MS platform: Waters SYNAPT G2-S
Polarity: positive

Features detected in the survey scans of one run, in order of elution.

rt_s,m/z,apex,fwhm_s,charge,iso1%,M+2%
667,520.916,5.3e3,17,-,-,-
667,602.919,5.0e3,17,-,-,-
667,692.850,4.4e3,17,-,-,-
667,716.814,3.9e3,17,-,-,-
667,708.883,3.9e3,17,-,-,-
667,795.294,3.3e3,47,1,42,-
667,489.149,2.9e3,72,-,-,-
667,226.987,2.8e3,17,-,-,-
667,845.264,2.4e3,22,-,-,-
667,308.932,1.8e3,17,-,-,-
672,544.877,6.1e3,17,-,-,-
672,634.810,6.0e3,17,-,-,-
672,610.849,5.7e3,17,-,-,-
672,810.129,5.3e3,25,-,-,-
672,825.303,4.9e3,52,1,50,-
672,626.880,4.8e3,17,-,-,-
672,379.193,4.6e3,17,-,-,-
672,705.076,3.9e3,22,-,-,-
672,764.735,3.8e3,12,-,-,-
672,332.894,3.6e3,22,-,-,-
672,732.843,3.5e3,17,-,-,-
672,674.803,3.3e3,17,-,-,-
672,698.764,3.2e3,12,-,-,-
672,822.777,2.9e3,17,-,-,-
672,633.263,2.4e3,56,-,-,-
672,521.175,2.4e3,59,-,-,-
672,847.251,1.6e3,30,-,-,-
672,675.165,1.3e3,30,-,-,-
672,655.212,1.3e3,38,-,-,-
672,349.181,1.2e3,21,-,-,-
676,421.119,6.1e3,17,-,-,-
676,687.164,3.7e3,33,-,-,-
676,383.079,3.7e3,30,-,-,-
676,757.242,2.9e3,52,-,-,-
676,845.342,2.8e3,22,1,68,-
676,831.147,2.8e3,30,-,-,-
676,565.201,2.8e3,59,-,-,-
676,615.253,2.7e3,51,1,55,-
676,722.186,2.7e3,42,-,-,-
676,811.267,2.5e3,106,-,-,-
676,513.133,2.4e3,63,-,-,-
676,769.243,2.4e3,47,-,-,-
676,839.323,2.1e3,21,-,-,-
676,695.206,1.9e3,51,-,-,-
676,483.123,1.7e3,59,-,-,-
676,568.163,1.6e3,51,-,-,-
676,777.281,1.5e3,38,-,-,-
676,803.264,1.5e3,26,-,-,-
681,345.125,5.6e3,12,-,-,-
681,761.209,4.9e3,60,-,-,-
681,252.076,2.8e3,35,-,-,-
681,705.174,2.3e3,63,-,-,-
681,787.251,2.2e3,46,-,-,-
681,573.133,1.6e3,30,-,-,-
681,536.162,1.4e3,143,-,-,-
684,186.912,5.8e3,43,-,-,-
684,648.116,3.6e3,51,-,-,-
684,365.276,2.1e3,47,-,-,-
684,619.094,1.5e3,33,-,-,-
688,186.106,6.1e3,16,-,-,-
688,230.096,5.8e3,16,-,-,-
688,156.077,4.1e3,72,-,-,-
688,102.092,3.0e3,98,-,-,-
688,617.124,2.9e3,37,-,-,-
688,180.904,2.4e3,17,-,-,-
688,699.203,2.3e3,21,-,-,-
688,830.231,1.5e3,25,-,-,-
693,657.072,2.6e3,38,-,-,-
693,684.088,2.2e3,47,-,-,-
693,743.185,2.1e3,46,-,-,-
693,655.075,1.8e3,21,-,-,-
693,539.149,1.5e3,59,-,-,-
697,823.269,5.5e3,56,-,-,-
697,310.175,4.3e3,26,-,-,-
697,255.133,3.5e3,21,-,-,-
697,208.169,1.7e3,77,-,-,-
697,836.232,1.4e3,68,-,-,-
697,803.230,1.2e3,37,-,-,-
702,226.068,6.0e3,35,-,-,-
702,421.082,4.3e3,17,-,-,-
702,807.279,1.5e3,33,-,-,-
702,639.186,1.4e3,38,-,-,-
705,771.181,2.2e3,33,-,-,-
705,721.502,1.7e3,17,-,-,-
705,354.138,1.7e3,26,-,-,-
705,721.150,1.3e3,42,-,-,-
705,593.270,1.3e3,26,-,-,-
710,834.232,4.6e3,90,-,-,-
710,300.202,2.3e3,33,-,-,-
710,555.122,1.9e3,25,-,-,-
710,175.118,1.5e3,37,-,-,-
710,529.107,1.5e3,33,-,-,-
714,168.065,5.9e3,12,-,-,-
714,177.123,5.8e3,16,-,-,-
714,468.075,2.6e3,25,-,-,-
714,258.278,1.7e3,63,-,-,-
718,244.077,5.6e3,30,-,-,-
718,319.152,2.6e3,51,-,-,-
723,186.076,4.7e3,18,-,-,-
723,273.107,3.2e3,30,-,-,-
